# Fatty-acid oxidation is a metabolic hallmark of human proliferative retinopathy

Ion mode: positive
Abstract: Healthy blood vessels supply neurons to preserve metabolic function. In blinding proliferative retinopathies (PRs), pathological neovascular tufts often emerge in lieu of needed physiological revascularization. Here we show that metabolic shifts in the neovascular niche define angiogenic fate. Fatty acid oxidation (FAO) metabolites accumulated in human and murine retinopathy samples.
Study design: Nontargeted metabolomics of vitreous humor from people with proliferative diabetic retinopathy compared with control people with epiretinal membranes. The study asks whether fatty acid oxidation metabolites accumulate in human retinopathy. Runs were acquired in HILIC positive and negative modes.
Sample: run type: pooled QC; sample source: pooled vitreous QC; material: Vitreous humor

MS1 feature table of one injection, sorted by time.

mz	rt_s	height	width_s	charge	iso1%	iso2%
339.301	123	8.3e5	2	-	-	-
350.305	123	7.8e5	3	-	-	-
149.096	123	7.4e5	3	-	-	-
209.117	123	6.9e5	5	-	-	-
163.112	123	6.6e5	3	-	-	-
368.316	123	6.4e5	4	-	-	-
195.102	123	6.2e5	6	-	-	-
255.159	123	6.1e5	3	-	-	-
213.112	123	6.1e5	4	-	-	-
197.117	123	6.0e5	8	-	-	-
177.127	123	5.9e5	4	-	-	-
287.149	123	5.9e5	3	-	-	-
223.133	123	5.9e5	4	-	-	-
452.374	123	5.8e5	2	-	-	-
251.128	123	5.6e5	4	-	-	-
151.075	123	5.4e5	15	-	-	-
319.300	123	5.3e5	5	-	-	-
269.138	123	5.0e5	3	-	-	-
271.154	123	4.9e5	6	-	-	-
161.132	123	4.8e5	4	-	-	-
381.264	123	4.8e5	3	-	-	-
265.144	123	4.3e5	5	-	-	-
167.070	123	4.2e5	4	-	-	-
269.175	123	4.1e5	4	-	-	-
243.123	123	4.0e5	9	-	-	-
182.154	123	3.9e5	5	-	-	-
215.128	123	3.8e5	4	-	-	-
329.232	123	3.6e5	3	-	-	-
340.133	123	3.6e5	2	-	-	-
276.232	123	3.6e5	3	-	-	-
397.306	123	3.5e5	3	-	-	-
267.196	123	3.3e5	5	-	-	-
205.122	123	3.2e5	3	-	-	-
325.249	123	3.1e5	4	-	-	-
191.107	123	3.1e5	6	-	-	-
187.097	123	3.1e5	4	-	-	-
233.154	123	3.1e5	4	-	-	-
367.248	123	3.0e5	3	-	-	-
221.117	123	3.0e5	3	-	-	-
348.290	123	3.0e5	2	-	-	-
235.133	123	2.9e5	4	-	-	-
351.253	123	2.8e5	5	-	-	-
185.128	123	2.7e5	2	-	-	-
377.209	123	2.7e5	3	-	-	-
295.154	123	2.7e5	4	-	-	-
217.159	123	2.7e5	4	-	-	-
293.175	123	2.7e5	4	-	-	-
311.222	123	2.6e5	3	-	-	-
381.204	123	2.5e5	2	-	-	-
420.193	123	2.5e5	3	-	-	-
295.191	123	2.4e5	4	-	-	-
337.201	123	2.3e5	3	-	-	-
289.180	123	2.3e5	4	-	-	-
157.122	123	2.3e5	4	-	-	-
327.180	123	2.3e5	2	-	-	-
355.212	123	2.2e5	6	-	-	-
213.149	123	2.1e5	3	-	-	-
71.049	123	2.0e5	5	-	-	-
439.228	123	2.0e5	5	-	-	-
197.081	123	1.8e5	6	-	-	-
305.211	124	1.6e6	3	1	21	-
526.432	124	1.4e6	3	1	25	-
139.112	124	1.3e6	4	-	-	-
232.191	124	1.3e6	3	-	-	-
198.053	124	1.3e6	3	-	-	-
263.237	124	1.3e6	3	-	-	-
415.317	124	1.3e6	2	1	23	-
163.133	124	1.1e6	4	-	-	-
81.070	124	1.1e6	4	-	-	-
372.347	124	1.1e6	2	-	-	-
419.220	124	1.1e6	2	1	27	39
309.206	124	1.1e6	3	-	-	-
482.405	124	1.1e6	3	-	-	-
199.046	124	1.0e6	7	-	-	-
241.143	124	1.0e6	3	-	-	-
135.117	124	1.0e6	3	-	-	-
315.134	124	9.6e5	3	-	-	-
133.101	124	9.5e5	3	-	-	-
272.222	124	9.3e5	2	-	-	-
283.154	124	9.2e5	3	-	-	-
183.078	124	9.1e5	2	-	-	-
147.117	124	9.0e5	3	-	-	-
418.280	124	8.8e5	2	-	-	-
149.133	124	8.7e5	3	-	-	-
251.164	124	8.5e5	3	-	-	-
570.458	124	8.5e5	3	1	35	-
151.112	124	8.4e5	4	-	-	-
540.447	124	8.1e5	3	-	-	-
165.127	124	7.9e5	3	-	-	-
381.311	124	7.9e5	3	-	-	-
327.217	124	7.9e5	3	-	-	-
184.170	124	7.9e5	3	-	-	-
183.138	124	7.8e5	3	-	-	-
186.149	124	7.8e5	8	-	-	-
387.274	124	7.6e5	4	-	-	-
584.474	124	7.4e5	3	-	-	-
268.227	124	7.4e5	2	-	-	-
99.080	124	7.4e5	7	-	-	-
473.207	124	7.3e5	3	-	-	-
239.201	124	7.2e5	3	-	-	-
496.421	124	7.2e5	2	-	-	-
240.196	124	7.2e5	3	-	-	-
223.115	124	7.1e5	2	-	-	-
229.180	124	7.0e5	3	-	-	-
419.300	124	7.0e5	3	-	-	-
339.217	124	6.7e5	3	-	-	-
163.148	124	6.6e5	3	-	-	-
227.164	124	6.5e5	3	-	-	-
185.117	124	6.5e5	4	-	-	-
437.374	124	6.4e5	2	-	-	-
468.390	124	6.4e5	2	-	-	-
278.248	124	6.4e5	3	-	-	-
169.122	124	6.3e5	4	-	-	-
237.149	124	6.3e5	4	-	-	-
253.144	124	6.2e5	4	-	-	-
365.232	124	6.2e5	3	-	-	-
258.207	124	6.2e5	3	-	-	-
229.143	124	6.2e5	4	-	-	-
347.243	124	6.1e5	3	-	-	-
418.316	124	6.1e5	3	-	-	-
438.379	124	6.1e5	2	-	-	-
301.165	124	6.1e5	3	-	-	-
180.175	124	6.0e5	3	-	-	-
210.149	124	5.9e5	4	-	-	-
512.416	124	5.7e5	3	-	-	-
363.217	124	5.7e5	3	-	-	-
376.270	124	5.7e5	3	-	-	-
207.138	124	5.7e5	4	-	-	-
129.091	124	5.6e5	3	-	-	-
151.148	124	5.6e5	3	-	-	-
257.138	124	5.5e5	3	-	-	-
230.175	124	5.5e5	3	-	-	-
383.243	124	5.4e5	3	-	-	-
197.154	124	5.4e5	3	-	-	-
370.332	124	5.3e5	3	-	-	-
242.175	124	5.3e5	2	-	-	-
83.085	124	5.2e5	3	-	-	-
210.185	124	5.2e5	3	-	-	-
292.227	124	5.1e5	3	-	-	-
127.112	124	5.0e5	5	-	-	-
185.081	124	5.0e5	5	-	-	-
310.238	124	5.0e5	2	-	-	-
325.201	124	4.9e5	3	-	-	-
355.284	124	4.9e5	2	-	-	-
424.363	124	4.8e5	2	-	-	-
179.143	124	4.8e5	3	-	-	-
281.248	124	4.8e5	2	-	-	-
266.212	124	4.7e5	3	-	-	-
131.070	124	4.5e5	7	-	-	-
471.380	124	4.4e5	3	-	-	-
273.170	124	4.4e5	3	-	-	-
85.065	124	4.4e5	4	-	-	-
259.202	124	4.2e5	2	-	-	-
216.159	124	4.2e5	3	-	-	-
475.171	124	4.2e5	3	-	-	-
128.107	124	4.2e5	4	-	-	-
353.269	124	4.1e5	3	-	-	-
307.190	124	4.1e5	3	-	-	-
399.274	124	4.1e5	2	-	-	-
161.096	124	4.1e5	3	-	-	-
293.211	124	4.1e5	4	-	-	-
285.170	124	4.0e5	3	-	-	-
259.154	124	4.0e5	3	-	-	-
159.117	124	4.0e5	3	-	-	-
249.149	124	4.0e5	4	-	-	-
245.175	124	3.9e5	3	-	-	-
323.185	124	3.9e5	3	-	-	-
253.162	124	3.9e5	3	-	-	-
143.107	124	3.8e5	4	-	-	-
323.233	124	3.8e5	2	-	-	-
299.258	124	3.7e5	3	-	-	-
297.170	124	3.7e5	7	-	-	-
426.358	124	3.7e5	2	-	-	-
245.226	124	3.7e5	2	-	-	-
431.207	124	3.6e5	4	-	-	-
321.206	124	3.6e5	4	-	-	-
465.180	124	3.6e5	2	-	-	-
299.139	124	3.6e5	3	-	-	-
311.185	124	3.5e5	3	-	-	-
83.049	124	3.5e5	4	-	-	-
153.127	124	3.5e5	9	-	-	-
301.118	124	3.5e5	3	-	-	-
454.257	124	3.3e5	2	-	-	-
137.133	124	3.2e5	4	-	-	-
221.190	124	3.2e5	3	-	-	-
105.070	124	3.2e5	3	-	-	-
113.096	124	3.2e5	4	-	-	-
276.196	124	3.2e5	2	-	-	-
308.222	124	3.1e5	2	-	-	-
357.227	124	3.1e5	4	-	-	-
281.175	124	3.1e5	3	-	-	-
363.253	124	3.0e5	3	-	-	-
167.143	124	3.0e5	3	-	-	-
165.164	124	3.0e5	3	-	-	-
111.117	124	3.0e5	3	-	-	-
121.065	124	3.0e5	4	-	-	-
385.259	124	2.9e5	3	-	-	-
277.216	124	2.9e5	3	-	-	-
267.123	124	2.8e5	3	-	-	-
95.049	124	2.8e5	4	-	-	-
184.133	124	2.7e5	3	-	-	-
219.138	124	2.6e5	4	-	-	-
279.196	124	2.6e5	3	-	-	-
177.091	124	2.6e5	4	-	-	-
229.193	124	2.6e5	2	-	-	-
116.071	124	2.5e5	4	-	-	-
350.217	124	2.5e5	3	-	-	-
265.180	124	2.5e5	4	-	-	-
243.159	124	2.4e5	3	-	-	-
273.185	124	2.4e5	3	-	-	-
207.102	124	2.3e5	4	-	-	-
222.053	124	2.2e5	3	-	-	-
131.086	124	2.2e5	3	-	-	-
72.044	124	1.8e5	5	-	-	-
147.080	124	1.7e5	5	-	-	-
330.046	124	1.5e6	2	-	-	-
383.093	124	1.2e6	2	-	-	-
437.230	124	7.3e5	3	-	-	-
227.212	124	5.6e5	2	-	-	-
231.123	124	5.6e5	2	-	-	-
345.227	124	5.3e5	3	-	-	-
614.484	124	4.1e5	3	-	-	-
159.030	124	3.9e5	8	-	-	-
628.500	124	3.8e5	3	-	-	-
124.112	124	3.7e5	4	-	-	-
388.049	124	3.4e5	2	-	-	-
556.442	124	3.3e5	3	-	-	-
76.039	124	3.0e5	4	-	-	-
130.159	124	2.6e5	7	-	-	-
237.112	124	2.5e5	8	-	-	-
299.149	125	5.8e5	8	-	-	-
156.029	125	3.3e5	5	-	-	-
216.196	125	2.7e5	3	-	-	-
165.076	125	6.1e5	8	-	-	-
207.159	125	5.1e5	11	-	-	-
146.045	125	3.9e5	6	-	-	-
550.629	125	3.8e5	3	1	26	-
658.510	125	1.7e5	4	-	-	-
408.023	125	1.4e5	4	-	-	-
206.066	126	1.3e6	7	-	-	-
210.061	126	7.3e5	4	-	-	-
229.082	126	5.9e5	7	1	16	-
156.040	126	4.0e5	8	-	-	-
239.149	126	3.8e5	14	-	-	-
250.056	126	2.9e5	7	-	-	-
288.038	126	2.5e5	3	-	-	-
160.023	126	2.3e5	5	-	-	-
214.085	126	2.2e5	2	-	-	-
119.069	126	2.1e5	5	-	-	-
147.065	126	2.0e5	7	-	-	-
215.089	126	1.5e5	5	-	-	-
197.056	126	1.3e5	7	-	-	-
218.110	126	1.2e5	52	-	-	-
444.044	126	1.2e5	3	-	-	-
232.045	126	1.1e5	5	-	-	-
73.065	126	5.1e5	15	-	-	-
230.140	126	4.6e5	8	-	-	-
188.055	126	4.4e5	7	-	-	-
262.180	126	3.0e5	7	-	-	-
283.175	126	2.6e5	13	-	-	-
224.077	126	2.2e5	6	-	-	-
300.202	126	1.5e5	12	-	-	-
344.228	126	1.2e5	9	-	-	-
214.085	127	1.9e5	5	-	-	-
417.218	127	1.2e5	5	-	-	-
142.004	127	9.4e4	5	-	-	-
444.057	128	1.4e5	6	-	-	-
246.908	128	1.1e5	7	-	-	-
207.069	128	1.0e5	6	-	-	-
637.306	128	8.9e4	4	-	-	-
177.044	128	1.3e5	7	-	-	-
80.948	129	3.1e5	8	-	-	-
338.050	129	3.0e5	8	-	-	-
340.047	129	2.5e5	9	-	-	-
144.102	129	1.8e5	8	-	-	-
336.053	129	1.4e5	8	-	-	-
179.041	129	1.3e5	7	-	-	-
342.045	129	1.0e5	6	-	-	-
204.123	129	9.9e4	7	-	-	-
332.331	129	9.8e4	6	-	-	-
162.113	129	9.0e4	6	-	-	-
188.067	129	2.1e5	14	-	-	-
177.039	129	2.0e5	6	-	-	-
189.039	129	1.5e5	6	-	-	-
141.018	129	1.3e5	6	-	-	-
104.107	129	1.2e5	6	-	-	-
259.189	130	1.0e5	7	-	-	-
446.054	130	1.4e5	6	-	-	-
347.954	131	1.6e5	10	-	-	-
164.084	131	1.0e5	14	-	-	-
307.097	132	1.6e5	11	-	-	-
461.273	132	1.1e5	13	-	-	-
369.352	134	1.2e6	14	1	27	-
398.093	136	1.6e5	5	-	-	-
296.098	136	8.8e4	5	-	-	-
384.078	137	7.6e5	5	1	16	-
85.076	140	6.1e5	5	-	-	-
81.045	140	2.1e5	4	-	-	-
453.168	141	1.8e5	36	-	-	-
229.107	141	1.2e5	14	-	-	-
247.118	141	1.1e5	9	-	-	-
264.144	141	2.4e5	10	1	14	-
125.084	143	1.3e5	4	-	-	-
214.084	143	1.1e5	14	-	-	-
85.076	144	1.2e6	2	-	-	-
74.060	144	7.4e5	5	-	-	-
81.045	144	5.4e5	2	-	-	-
110.071	144	4.5e5	2	-	-	-
113.071	144	3.9e5	3	-	-	-
99.055	144	2.2e5	4	-	-	-
97.076	144	2.1e5	2	-	-	-
140.082	144	1.7e5	6	-	-	-
76.039	144	1.6e5	4	-	-	-
163.098	144	1.5e5	5	-	-	-
122.071	144	1.4e5	3	-	-	-
126.066	144	1.4e5	3	-	-	-
112.087	144	1.3e5	5	-	-	-
101.071	144	1.2e5	5	-	-	-
126.103	144	1.1e5	5	-	-	-
101.035	144	1.1e5	3	-	-	-
94.065	144	9.9e4	144	-	-	-
437.194	145	9.8e4	18	-	-	-
371.124	145	9.0e4	3	-	-	-
338.342	145	9.8e5	6	1	22	-
245.139	145	7.1e5	4	1	11	-
227.128	145	3.8e5	5	1	15	-
111.020	145	1.7e5	8	-	-	-
531.408	145	1.0e5	84	1	41	-
158.154	146	9.1e5	6	1	9	-
384.077	146	4.6e5	2	-	-	-
401.290	146	3.4e5	5	1	27	-
375.238	146	1.1e5	5	-	-	-
355.284	146	9.8e4	2	-	-	-
455.196	146	9.4e4	8	-	-	-
336.326	146	1.0e6	3	1	19	-
123.080	146	9.3e5	3	-	-	-
583.256	146	5.4e5	3	1	30	-
200.201	146	3.9e5	3	-	-	-
315.134	146	3.7e5	3	-	-	-
231.123	146	3.5e5	3	-	-	-
183.078	146	3.5e5	2	-	-	-
185.031	146	2.9e5	13	-	-	-
213.112	146	2.2e5	3	-	-	-
221.190	146	2.2e5	3	-	-	-
343.259	146	2.1e5	3	-	-	-
339.301	146	1.7e5	2	-	-	-
365.269	146	1.5e5	4	-	-	-
383.279	146	1.4e5	4	-	-	-
116.071	146	1.3e5	5	-	-	-
210.080	146	1.3e5	2	-	-	-
281.248	146	1.0e5	2	-	-	-
299.258	146	1.0e5	3	-	-	-
599.250	146	1.0e5	2	-	-	-
345.275	146	9.8e4	3	-	-	-
155.047	146	9.8e4	2	-	-	-
319.300	146	9.5e4	2	-	-	-
341.232	147	1.2e6	3	1	18	-
95.086	147	1.0e6	3	-	-	-
272.222	147	9.6e5	2	-	-	-
232.191	147	9.5e5	2	-	-	-
242.211	147	9.1e5	3	-	-	-
372.347	147	9.1e5	3	1	21	-
323.222	147	9.0e5	3	1	22	-
229.180	147	7.1e5	3	-	-	-
291.196	147	6.8e5	3	1	17	-
273.254	147	6.4e5	3	-	-	-
354.337	147	6.3e5	3	-	-	-
151.148	147	6.2e5	2	-	-	-
296.259	147	5.6e5	2	-	-	-
250.178	147	5.3e5	2	-	-	-
240.196	147	5.2e5	3	-	-	-
149.133	147	5.1e5	3	-	-	-
111.080	147	5.0e5	4	-	-	-
258.206	147	5.0e5	2	-	-	-
121.101	147	4.9e5	4	-	-	-
133.101	147	4.7e5	3	-	-	-
97.065	147	4.4e5	4	-	-	-
475.297	147	4.2e5	2	-	-	-
129.091	147	4.1e5	3	-	-	-
352.321	147	4.1e5	3	1	31	-
268.227	147	4.1e5	2	-	-	-
115.075	147	4.0e5	5	-	-	-
141.091	147	4.0e5	6	-	-	-
81.070	147	3.9e5	3	-	-	-
135.117	147	3.9e5	8	-	-	-
151.112	147	3.6e5	3	-	-	-
97.101	147	3.5e5	2	-	-	-
229.193	147	3.5e5	3	-	-	-
239.201	147	3.5e5	3	-	-	-
184.170	147	3.4e5	2	-	-	-
83.086	147	3.3e5	3	-	-	-
139.112	147	3.3e5	4	-	-	-
144.138	147	2.8e5	3	-	-	-
179.143	147	2.7e5	3	-	-	-
263.237	147	2.7e5	3	-	-	-
243.123	147	2.6e5	5	-	-	-
266.152	147	2.6e5	2	-	-	-
111.117	147	2.5e5	3	-	-	-
139.075	147	2.5e5	14	-	-	-
165.164	147	2.4e5	3	-	-	-
